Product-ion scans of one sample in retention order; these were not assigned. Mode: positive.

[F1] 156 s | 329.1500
Intense [over 25%]: 96.0546 96.0611 108.0549 111.0792 152.1208 210.1265 228.1355 | Moderate [5 to 25%]: 110.0722 112.1147 114.0898 114.0969 122.1026 124.0928 125.0951 126.0553 150.0966 192.1134 192.1218 200.1311 211.1340 217.1605 227.1745

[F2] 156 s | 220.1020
Intense [over 25%]: 138.0560 174.1287 | Moderate [5 to 25%]: 93.0585 120.0442 145.0888 158.0952 159.1041 160.1107 172.1117 174.1401 175.1296 202.1251 | Faint [up to 5%]: 83.0869 91.0538 92.0501 106.0670 121.0924 135.0911 136.0602 139.0588 160.1190 174.0866

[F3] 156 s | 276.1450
Intense [over 25%]: 96.0459 112.1100 120.0813 178.1274 226.1466 258.1681 258.1790 | Moderate [5 to 25%]: 84.0827 103.0564 127.0474 128.0698 133.1041 144.0624 148.0437 168.1364 187.1006 194.1666 217.0718 231.1156 233.1617 258.1944 259.1704

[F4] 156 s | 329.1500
Intense [over 25%]: 96.0554 108.0549 110.0698 111.0807 114.0941 152.1178 192.1134 200.1283 210.1248 211.1364 212.1419 217.1552 228.1349 | Moderate [5 to 25%]: 96.0853 110.0775 112.1098 112.1166 124.0839 126.0574 158.0671 164.1186 168.1005

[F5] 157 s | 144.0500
Intense [over 25%]: 91.0511 91.0571 103.0548 115.0535 115.0621 116.0599 117.0566 118.0665 127.0516 127.0601 128.0502 | Moderate [5 to 25%]: 77.0347 77.0401 90.0450 101.0359 102.0451 117.0706 126.0471 129.0556 130.0688 142.0612 142.0693

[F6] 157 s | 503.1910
Intense [over 25%]: 255.0989 | Moderate [5 to 25%]: 102.0564 120.0677 120.0812 132.0833 149.0740 165.0594 165.0674 177.0960 177.1061 203.0852 204.0783 216.0898 322.1446 | Faint [up to 5%]: 145.0520 157.0509 190.1327 256.0957 307.2249 344.1907 376.1352 457.1730

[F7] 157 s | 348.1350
Intense [over 25%]: 126.0547 126.0600 144.0675 230.0940 286.1682 330.1442 330.1626 | Moderate [5 to 25%]: 60.0500 112.1127 127.0568 162.0770 172.0901 173.0582 175.1238 208.1306 216.1060 227.1463 230.0627 244.1537 268.1595 320.1989 331.1598

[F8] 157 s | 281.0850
Intense [over 25%]: 120.0776 137.0351 | Moderate [5 to 25%]: 77.0421 91.0595 100.1105 103.0532 105.0333 107.0818 109.0778 112.1079 112.1155 120.0892 122.0990 130.0641 132.0780 140.0774 151.0848 162.1091 163.1007 169.1074 199.0713 264.1693

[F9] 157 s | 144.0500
Intense [over 25%]: 77.0395 91.0551 115.0549 117.0555 117.0678 118.0655 127.0559 128.0485 | Moderate [5 to 25%]: 89.0361 102.0484 103.0478 103.0553 115.0656 116.0557 116.0629 117.0778 118.0736 127.0494 128.0699 129.0553 130.0663 142.0681

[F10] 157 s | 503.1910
Intense [over 25%]: 203.0822 255.0964 255.1088 | Moderate [5 to 25%]: 120.0658 120.0772 132.0750 145.0618 177.1073 182.0810 187.1167 201.1205 208.1351 229.1295 238.1057 239.1004 256.0999 258.1308 260.1147 322.1504 358.1209 443.1082 473.3094

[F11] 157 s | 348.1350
Intense [over 25%]: 112.1126 126.0563 330.1571 | Moderate [5 to 25%]: 95.0594 144.0651 148.0775 171.0672 177.1125 208.1327 230.0919 248.0761 248.0946 257.1639 261.1374 271.1109 271.1345 286.1662 286.1778 287.1763 330.1406 331.1598 348.1333

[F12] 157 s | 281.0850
Intense [over 25%]: 120.0800 137.0357 | Moderate [5 to 25%]: 84.0457 96.0612 100.1109 103.0544 105.0348 110.0962 112.0834 112.1123 120.0900 123.0878 124.1181 134.0590 136.0763 148.1130 149.0229 162.0746 177.1015 199.0744 208.1332 235.1544

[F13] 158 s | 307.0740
Intense [over 25%]: 174.0544 186.0551 232.0608 | Moderate [5 to 25%]: 130.0288 148.0401 172.0397 204.0282 | Faint [up to 5%]: 147.0460 160.0387 175.0539 175.0646 187.0563 200.0351 233.0625

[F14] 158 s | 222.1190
Intense [over 25%]: 162.1271 | Moderate [5 to 25%]: 105.0688 120.0825 121.0904 122.0972 146.0991 151.1221 160.1116 161.1171 163.1303 164.1045 164.1128 204.1367 | Faint [up to 5%]: 69.0452 91.0524 107.0522 111.0547 124.0789 134.0997 151.1315 160.1270 165.1159

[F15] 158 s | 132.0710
Intense [over 25%]: 77.0400 103.0629 117.0592 | Moderate [5 to 25%]: 78.0375 78.0439 79.0559 90.0428 90.0504 90.9561 91.0543 103.0410 103.0543 104.0501 105.0707 106.0613 106.0672 115.0541 130.0640 132.0728 | Faint [up to 5%]: 79.0397 92.0534 116.0516

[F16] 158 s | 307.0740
Intense [over 25%]: 174.0543 186.0552 232.0614 | Moderate [5 to 25%]: 130.0300 147.0442 148.0396 172.0401 187.0598 204.0311 | Faint [up to 5%]: 160.0413 175.0602 200.0344 214.0500 233.0631

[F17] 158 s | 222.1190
Intense [over 25%]: 162.1281 | Moderate [5 to 25%]: 121.0885 146.0960 160.1127 163.1324 164.1017 164.1120 204.1414 | Faint [up to 5%]: 69.0465 96.0834 105.0729 120.0826 122.0915 122.0983 123.0542 130.0671 134.0958 140.0831 147.1045 151.1216 161.1209 163.1410

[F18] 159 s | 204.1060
Intense [over 25%]: 160.1118 162.1282 190.0744 | Moderate [5 to 25%]: 121.0866 121.0945 133.0791 145.0880 146.0966 147.0993 147.1085 161.1198 163.1332 | Faint [up to 5%]: 94.0622 106.0660 120.0823 132.0792 134.0905 146.1085 161.0698 162.0771 173.0717 176.1107

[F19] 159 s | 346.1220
Intense [over 25%]: 258.0879 275.1139 | Moderate [5 to 25%]: 175.0876 233.0951 259.0937 276.1189 287.1145 | Faint [up to 5%]: 112.1134 130.0645 146.0627 158.0599 171.0893 187.0859 189.1031 200.0848 212.0862 215.0802 274.1659

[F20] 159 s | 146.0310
Intense [over 25%]: 77.0394 91.0538 91.0600 107.0513 117.0565 118.0609 118.0685 128.0495 130.0643 131.0501 | Moderate [5 to 25%]: 65.0414 102.0402 104.0552 104.0633 107.0437 115.0557 127.0519 129.0347 129.0479 131.0734 131.0831 132.0588

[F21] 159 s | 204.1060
Intense [over 25%]: 146.0962 160.1134 162.1275 | Moderate [5 to 25%]: 121.0891 133.0761 134.0857 145.0895 147.1057 161.1190 163.1327 190.0768 | Faint [up to 5%]: 91.0565 116.0594 120.0801 122.0622 122.0946 132.0759 134.0960 147.0956 161.0737 162.0764 162.0834

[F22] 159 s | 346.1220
Intense [over 25%]: 258.0878 275.1142 | Moderate [5 to 25%]: 233.0917 276.1168 287.1148 | Faint [up to 5%]: 171.0898 175.0849 187.0856 189.1031 215.0847 259.0868 274.1652

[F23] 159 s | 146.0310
Intense [over 25%]: 77.0399 91.0553 104.0496 107.0516 117.0588 118.0674 128.0491 130.0707 131.0506 131.0716 | Moderate [5 to 25%]: 65.0383 92.0559 92.0629 101.0367 101.0423 107.0440 118.0586 118.0761 130.0629 131.0795 132.0557 132.0698

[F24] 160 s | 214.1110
Intense [over 25%]: 71.0147 74.0240 82.0351 83.0858 85.0342 86.0975 111.0456 112.1124 114.0656 116.0625 129.0524 129.0691 141.0683 143.0814 144.0735 167.0809 168.0824 168.0908 169.0788 170.0958 171.0873 199.0979

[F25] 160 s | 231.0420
Intense [over 25%]: 86.0954 130.0319 | Moderate [5 to 25%]: 80.0532 83.0842 97.0856 103.0525 109.0309 110.9782 114.0595 130.0639 143.0792 147.0453 148.0371 160.0384 178.0998 184.1099 185.1035 185.1172 186.0530 186.0631 186.1207 202.1356

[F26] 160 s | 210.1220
Intense [over 25%]: 83.0631 128.0845 | Moderate [5 to 25%]: 70.0659 108.0635 109.0758 110.1000 122.0952 123.0671 123.0870 127.0497 128.0509 128.0720 129.0591 132.0848 134.0955 136.0811 137.0942 147.0502 150.0874 164.1081 165.1411 165.1545

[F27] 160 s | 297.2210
Intense [over 25%]: 100.1133 112.1130 226.1457 | Moderate [5 to 25%]: 83.0850 116.0710 126.1291 136.0670 147.0460 186.1498 198.1498 215.0994 225.1650 | Faint [up to 5%]: 87.0429 107.0520 111.0611 113.1139 126.1363 136.0584 165.0517 209.1411 215.0749 225.1542

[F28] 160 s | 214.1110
Intense [over 25%]: 65.0431 71.0121 72.0531 83.0642 83.0868 108.0453 111.0432 111.0483 112.1147 115.0612 144.0473 144.0864 167.0711 168.0830 169.0744 170.0959 170.1053 171.0917 186.0952 | Moderate [5 to 25%]: 112.1089 128.0574 154.0687

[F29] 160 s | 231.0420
Intense [over 25%]: 96.0576 104.1069 130.0271 131.0682 147.0421 185.1110 186.0553 | Moderate [5 to 25%]: 91.0526 91.0600 94.0026 102.0410 119.0551 130.0737 132.0607 132.0682 133.0361 135.0456 148.0467 150.0545 157.0318 159.1016 188.0509

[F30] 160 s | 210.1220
Intense [over 25%]: 83.0610 | Moderate [5 to 25%]: 56.0534 84.0691 95.0602 105.0696 122.0919 127.0493 127.0571 128.0530 128.0663 128.0843 129.0653 135.0691 135.1031 136.0735 136.0813 146.1035 149.1074 150.0960 164.1213 165.1388 | Faint [up to 5%]: 99.0568

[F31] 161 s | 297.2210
Intense [over 25%]: 112.1123 | Moderate [5 to 25%]: 83.0864 100.1130 113.1216 116.0706 136.0625 147.0467 165.0570 186.1522 198.1489 215.0998 226.1455 | Faint [up to 5%]: 87.0462 111.0551 113.1155 126.1264 130.0830 130.0917 136.0740 163.0486 215.0700 225.1553

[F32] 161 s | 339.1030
Intense [over 25%]: 163.0389 232.0623 | Moderate [5 to 25%]: 172.0405 186.0560 233.0633 | Faint [up to 5%]: 76.0511 133.0275 149.0243 163.1266 164.0400 174.0562 200.0356 204.0284 264.0881

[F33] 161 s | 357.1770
Intense [over 25%]: 70.0668 100.1082 100.1168 112.1129 114.0904 131.1191 209.1656 213.1935 227.1813 256.1560 322.2483 340.2607 | Moderate [5 to 25%]: 86.1009 110.0737 125.0767 147.0763 196.1711 226.1826 227.1704 244.1826 247.1847 275.1274

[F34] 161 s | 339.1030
Intense [over 25%]: 163.0389 232.0603 | Moderate [5 to 25%]: 186.0558 | Faint [up to 5%]: 112.1145 133.0284 164.0380 164.0470 172.0369 172.0454 174.0618 204.0287 233.0645

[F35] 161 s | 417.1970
Intense [over 25%]: 255.1707 | Moderate [5 to 25%]: 177.1035 256.1754 | Faint [up to 5%]: 84.0447 112.1166 114.0987 120.0813 125.0753 133.0709 145.0588 155.0834 160.0738 173.0919 177.0952 233.0594 237.1625 268.1534 286.1291 321.1771 360.2001 400.1751 401.1638

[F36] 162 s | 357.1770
Intense [over 25%]: 100.1127 112.1104 114.0893 114.0954 129.1062 130.0542 131.1180 177.1023 213.1974 213.2045 224.1369 226.1933 227.1767 228.1776 230.2198 244.2004 256.1729 298.1729 322.2517 340.2646 | Moderate [5 to 25%]: 115.0943 164.0455

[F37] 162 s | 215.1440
Intense [over 25%]: 83.0859 112.1117 112.1174 116.0741 | Moderate [5 to 25%]: 72.0426 87.0443 111.0436 114.0657 116.0660 116.0800 143.0699 144.0791 186.0907 198.1485 198.1619 | Faint [up to 5%]: 55.0547 105.0611 112.0500 159.0931 169.0869 170.0945 174.0637

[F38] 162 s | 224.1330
Intense [over 25%]: 82.0644 82.0701 95.0601 124.0766 125.0645 125.0730 142.0822 142.0894 143.0792 | Moderate [5 to 25%]: 81.0428 83.0692 110.0620 112.1111 125.0846 135.0967 141.0676 143.0885 155.0801 162.1283 164.0573 178.0544 178.1225

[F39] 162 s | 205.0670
Intense [over 25%]: 133.0759 190.0746 | Moderate [5 to 25%]: 134.0823 147.1051 161.0710 162.0770 191.0764 | Faint [up to 5%]: 106.0650 118.0681 119.0610 145.0799 160.1165 162.0851 173.0720

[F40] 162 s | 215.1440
Intense [over 25%]: 112.1126 116.0706 | Moderate [5 to 25%]: 83.0815 83.0882 87.0466 111.0447 112.0527 113.1162 114.0663 144.0812 169.0808 171.1007 186.0927 198.1498 199.1559 | Faint [up to 5%]: 55.0217 87.0064 115.0574 116.1468 143.0707 156.0809 157.0927

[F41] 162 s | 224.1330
Intense [over 25%]: 81.0434 82.0636 95.0618 96.0800 125.0709 142.0864 143.0835 | Moderate [5 to 25%]: 70.0655 85.0363 107.0571 108.0721 108.0802 120.0839 121.0867 122.0634 122.1016 124.0724 141.0684 143.0764 148.1174 178.1341 207.1410

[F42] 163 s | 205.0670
Intense [over 25%]: 133.0764 190.0734 | Moderate [5 to 25%]: 134.0836 161.0726 162.0765 162.0847 191.0756 | Faint [up to 5%]: 119.0602 124.0749 145.0762 146.0660 147.1019 173.0717 191.0849

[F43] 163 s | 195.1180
Intense [over 25%]: 69.0452 113.0713 | Moderate [5 to 25%]: 72.0551 114.0744 | Faint [up to 5%]: 71.0604 83.0616 85.0514 94.0644 95.0629 98.0617 110.0668 136.0745 149.0767 153.0686 178.1270 192.1721

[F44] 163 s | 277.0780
Intense [over 25%]: 84.0815 105.0735 108.0807 115.0114 133.0663 136.0895 144.0690 150.0636 160.0415 160.0751 161.1098 171.0972 178.0524 195.0848 196.0608 215.1741 227.1502 259.1767 | Moderate [5 to 25%]: 178.0960 206.0728 220.0970 262.1088

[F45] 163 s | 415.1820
Intense [over 25%]: 193.1346 253.1548 | Moderate [5 to 25%]: 114.0949 153.0642 177.0980 235.1442 254.1604 355.1917 398.1977 | Faint [up to 5%]: 84.0435 84.0803 160.0701 175.1116 178.0522 196.1684 223.1542 236.1487 254.1789 269.1729 274.0399 343.1965 350.2184

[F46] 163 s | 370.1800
Intense [over 25%]: 112.0410 160.0718 177.0985 194.1182 233.1445 251.1511 352.1998 | Moderate [5 to 25%]: 112.1093 112.1155 114.0911 116.0845 118.0536 145.0701 151.0611 176.1325 178.0995 193.1281 195.1219 227.1763 234.1563 251.1659 353.2004

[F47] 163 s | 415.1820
Intense [over 25%]: 193.1342 235.1479 253.1540 253.1640 | Moderate [5 to 25%]: 112.1117 118.0532 127.0416 155.0840 168.1107 173.0956 194.1396 199.1097 220.1376 229.1376 234.1454 236.1477 290.1204 296.6874 302.1355 355.1884 397.2173 415.1877

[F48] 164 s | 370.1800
Intense [over 25%]: 112.0421 160.0730 177.0995 194.1191 233.1418 251.1508 352.1989 | Moderate [5 to 25%]: 109.0616 109.0692 112.1104 112.1164 114.0960 118.0510 136.0579 137.0554 151.0623 161.0766 206.1219 226.1444 227.1843 234.1461 353.2017

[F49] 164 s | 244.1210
Intense [over 25%]: 112.1127 142.0481 | Moderate [5 to 25%]: 83.0853 83.0918 130.0638 142.0559 158.1068 169.0841 169.0912 198.1111 | Faint [up to 5%]: 85.0285 96.0480 118.0215 126.0559 131.0558 139.0828 144.0644 146.0984 163.0156 165.1490 186.0979 229.1060

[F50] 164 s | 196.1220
Intense [over 25%]: 95.0632 97.0729 114.0772 | Moderate [5 to 25%]: 72.0587 72.9389 83.0891 85.0490 91.0547 92.0513 96.0852 97.0780 105.0430 115.0791 120.0862 122.0977 123.0916 134.0891 135.0927 150.0568 151.1057 169.0733 179.1192

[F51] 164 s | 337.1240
Intense [over 25%]: 100.1126 163.0406 | Moderate [5 to 25%]: 83.0844 120.0838 132.0698 143.0315 164.0427 218.0804 221.1382 232.0929 239.1134 246.0772 | Faint [up to 5%]: 73.0325 112.1075 112.1192 122.0683 137.1077 177.0999 182.1566 193.1370 215.0837 278.1008

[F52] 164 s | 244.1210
Intense [over 25%]: 112.1124 | Moderate [5 to 25%]: 83.0873 108.0797 113.1166 130.0499 142.0479 142.0568 144.0668 158.1048 170.1053 | Faint [up to 5%]: 55.0535 80.0608 85.0302 127.0417 128.0902 132.0886 150.0934 162.0865 163.0163 166.1510 169.0856 226.0621

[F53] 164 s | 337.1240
Intense [over 25%]: 100.1128 163.0407 | Moderate [5 to 25%]: 83.0853 84.0827 95.0597 112.1141 114.0583 132.0673 133.0873 137.1035 140.0883 143.0319 143.0386 144.0834 161.0830 166.1228 205.1359 218.1415 232.1022 234.1198 319.1425 | Faint [up to 5%]: 174.0547

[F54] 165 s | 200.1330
Intense [over 25%]: 83.0856 89.0396 104.0275 112.1125 116.0501 144.0458 172.0400 | Moderate [5 to 25%]: 76.0304 83.0780 83.0926 84.0881 96.9687 102.0344 113.1202 116.0582 128.0524 129.0714 130.0650 144.0382 154.0686 155.0581 | Faint [up to 5%]: 145.0449

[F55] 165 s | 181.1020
Intense [over 25%]: 81.0426 81.0483 163.1245 | Moderate [5 to 25%]: 81.0728 82.0490 83.0906 85.0857 90.0325 95.0602 110.0625 122.0729 127.0514 127.0579 138.0563 140.0501 140.0573 154.0598 154.0682 163.1337 167.0749 167.0851 168.1114

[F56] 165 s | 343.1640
Intense [over 25%]: 100.1149 112.1144 114.0907 202.1445 214.1476 244.1568 | Moderate [5 to 25%]: 96.0459 108.0552 114.0579 114.0730 120.0624 172.0829 184.1308 200.1299 206.1240 213.2005 224.1284 224.1460 226.1466 242.0969 242.1474 284.0818

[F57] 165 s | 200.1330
Intense [over 25%]: 83.0875 112.1116 116.0513 144.0443 172.0387 | Moderate [5 to 25%]: 71.0242 89.0424 93.0339 102.0362 104.0220 104.0274 112.1209 113.1145 117.0571 130.0270 131.0731 155.0642 168.0856 172.0495 173.0394 | Faint [up to 5%]: 130.0330 156.0831

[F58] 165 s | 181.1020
Intense [over 25%]: 81.0459 | Moderate [5 to 25%]: 83.0876 122.0984 127.0527 154.0642 163.1241 164.1208 | Faint [up to 5%]: 81.0747 82.0471 94.0655 95.0640 96.0672 108.0558 109.0773 111.0854 128.0541 135.1004 140.0481 140.0550 149.1133 152.0632 167.0794

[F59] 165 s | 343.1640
Intense [over 25%]: 112.1129 202.1441 244.1551 | Moderate [5 to 25%]: 100.1119 108.0561 109.0438 112.1080 114.0920 115.0459 116.0320 126.0550 137.0658 141.0392 152.1220 184.1364 206.1306 208.1329 213.1039 218.1270 224.1400 242.1511 269.1106

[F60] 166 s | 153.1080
Intense [over 25%]: 67.0251 95.0902 112.1127 127.0537 | Moderate [5 to 25%]: 67.0561 77.0321 77.0396 79.0479 81.0694 83.0869 91.0595 93.0721 94.0705 95.0803 96.0486 108.0899 110.0684 112.1169 124.1102 128.0544 137.0843 137.1128

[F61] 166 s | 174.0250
Intense [over 25%]: 102.0327 129.0341 130.0289 | Moderate [5 to 25%]: 101.0378 102.0401 103.0404 128.0511 131.0834 147.0461 | Faint [up to 5%]: 70.0653 75.0229 91.0547 103.0341 103.0535 117.0620 128.0577 131.0337 131.0417 131.0760 133.0255 146.0895 158.0987

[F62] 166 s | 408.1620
Intense [over 25%]: 120.0830 175.1194 | Moderate [5 to 25%]: 112.0889 115.0889 116.0719 136.0747 154.1188 158.0905 170.1596 192.0693 201.0947 212.1118 219.0946 224.1624 234.0752 238.1425 248.1079 255.0925 262.1479 263.1442 350.2081 365.1814

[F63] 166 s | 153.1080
Intense [over 25%]: 65.0396 77.0374 94.0697 95.0852 101.0467 112.1055 124.1123 127.0550 128.0453 137.0357 137.1130 | Moderate [5 to 25%]: 67.0529 78.0426 81.0703 83.0628 91.0482 93.0683 106.0735 107.0736 109.0543 136.0773 138.0486

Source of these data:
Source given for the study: cover crops
Preparation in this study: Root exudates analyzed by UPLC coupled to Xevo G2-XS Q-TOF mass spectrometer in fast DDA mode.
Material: root exudate
Data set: CoverCrop RootExudates LCMS/MS DDA
Keywords: cover crops
Repository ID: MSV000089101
